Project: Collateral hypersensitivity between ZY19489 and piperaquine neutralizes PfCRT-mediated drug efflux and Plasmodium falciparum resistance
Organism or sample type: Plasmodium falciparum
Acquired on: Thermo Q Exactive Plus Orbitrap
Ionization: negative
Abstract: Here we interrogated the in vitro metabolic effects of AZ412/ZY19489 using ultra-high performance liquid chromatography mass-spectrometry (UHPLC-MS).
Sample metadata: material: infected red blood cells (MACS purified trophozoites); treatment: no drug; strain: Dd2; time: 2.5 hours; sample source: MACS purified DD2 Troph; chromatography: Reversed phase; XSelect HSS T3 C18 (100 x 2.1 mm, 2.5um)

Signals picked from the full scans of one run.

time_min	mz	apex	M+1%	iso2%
13.06	219.031	8.1e4	-	-
13.07	131.035	3.2e5	6	-
13.11	195.030	7.0e4	-	-
13.12	133.009	7.3e4	-	-
13.14	243.062	1.3e5	-	-
13.14	239.034	8.2e4	-	-
13.14	283.055	7.8e4	-	-
13.15	157.087	6.7e5	-	-
13.15	261.073	6.3e5	10	-
13.15	151.023	1.0e5	-	-
13.15	218.104	9.3e4	-	-
13.15	179.015	8.6e4	-	-
13.15	152.072	7.5e4	-	-
13.16	229.047	2.2e5	9	-
13.16	220.027	1.6e5	-	-
13.16	269.039	1.4e5	-	-
13.16	234.135	9.5e4	-	-
13.16	219.028	9.3e4	-	-
13.16	262.038	7.7e4	-	-
13.16	174.114	7.6e4	-	-
13.20	132.030	2.2e5	-	-
13.21	175.036	5.6e5	5	-
13.21	346.126	4.9e5	13	-
13.22	218.104	9.3e4	-	-
13.22	187.061	8.1e4	-	-
13.22	179.015	7.6e4	-	-
13.25	189.077	1.2e5	-	-
13.28	504.211	1.3e5	22	-
13.31	385.017	1.2e5	-	-
13.32	360.142	1.3e5	16	-
13.32	258.208	1.1e5	17	-
13.34	147.066	9.8e4	-	-
13.36	202.109	1.0e5	-	-
13.36	218.103	8.9e4	-	-
13.39	291.032	1.5e5	-	-
13.40	159.011	6.6e5	4	60
13.40	249.020	5.9e5	5	7
13.40	245.032	2.0e5	-	-
13.40	202.021	1.8e5	-	-
13.40	158.014	1.7e5	-	-
13.40	290.035	1.6e5	-	-
13.40	274.026	1.6e5	-	-
13.40	215.018	1.0e5	18	81
13.40	289.018	8.1e4	-	-
13.40	222.028	7.8e4	-	-
13.40	235.027	7.0e4	-	-
13.41	275.022	6.5e5	8	-
13.41	223.024	1.7e5	-	-
13.41	181.013	1.6e5	-	-
13.41	411.128	1.3e5	17	-
13.41	160.010	1.0e5	-	-
13.44	203.018	3.5e5	-	-
13.44	289.038	1.2e5	-	-
13.44	303.229	6.9e4	-	-
13.45	133.017	1.2e5	-	-
13.46	261.040	2.8e5	6	32
13.46	260.044	2.3e5	-	-
13.46	173.026	2.0e5	-	-
13.46	129.019	1.6e5	-	-
13.47	634.131	1.2e5	12	-
13.47	217.033	6.9e4	-	-
13.48	917.222	4.3e5	75	-
13.48	306.067	1.3e5	26	-
13.48	306.077	1.1e5	-	-
13.48	302.100	9.3e4	-	-
13.49	928.213	8.8e4	73	-
13.52	633.127	5.6e5	-	-
13.52	112.041	2.1e5	-	-
13.52	332.110	6.8e4	-	-
13.54	145.051	4.8e5	7	-
13.54	228.197	3.1e5	-	-
13.54	117.056	2.8e5	-	-
13.54	218.065	1.1e5	-	-
13.56	554.124	5.6e5	18	8
13.58	191.093	5.4e5	-	-
13.59	338.067	5.0e5	10	5
13.59	131.035	3.8e5	6	-
13.60	171.066	2.0e5	9	-
13.60	174.041	1.2e5	-	-
13.60	218.103	9.1e4	-	-
13.63	354.062	3.2e5	10	-
13.63	378.098	9.6e4	-	-
13.64	275.089	4.8e5	11	-
13.64	259.130	3.5e5	11	-
13.64	154.087	2.9e5	-	-
13.64	417.200	2.6e5	17	-
13.64	218.031	1.2e5	-	-
13.64	239.034	7.3e4	-	-
13.65	474.185	1.4e5	18	-
13.66	231.062	3.2e5	11	-
13.66	245.078	1.6e5	-	-
13.66	262.038	8.7e4	-	-
13.67	188.057	5.2e5	8	-
13.67	112.986	3.3e5	-	-
13.67	219.087	2.4e5	-	-
13.67	195.027	1.3e5	-	-
13.67	194.031	1.3e5	-	-
13.67	219.028	9.4e4	-	-
13.72	293.115	7.1e4	-	-
13.73	188.093	1.1e5	-	-
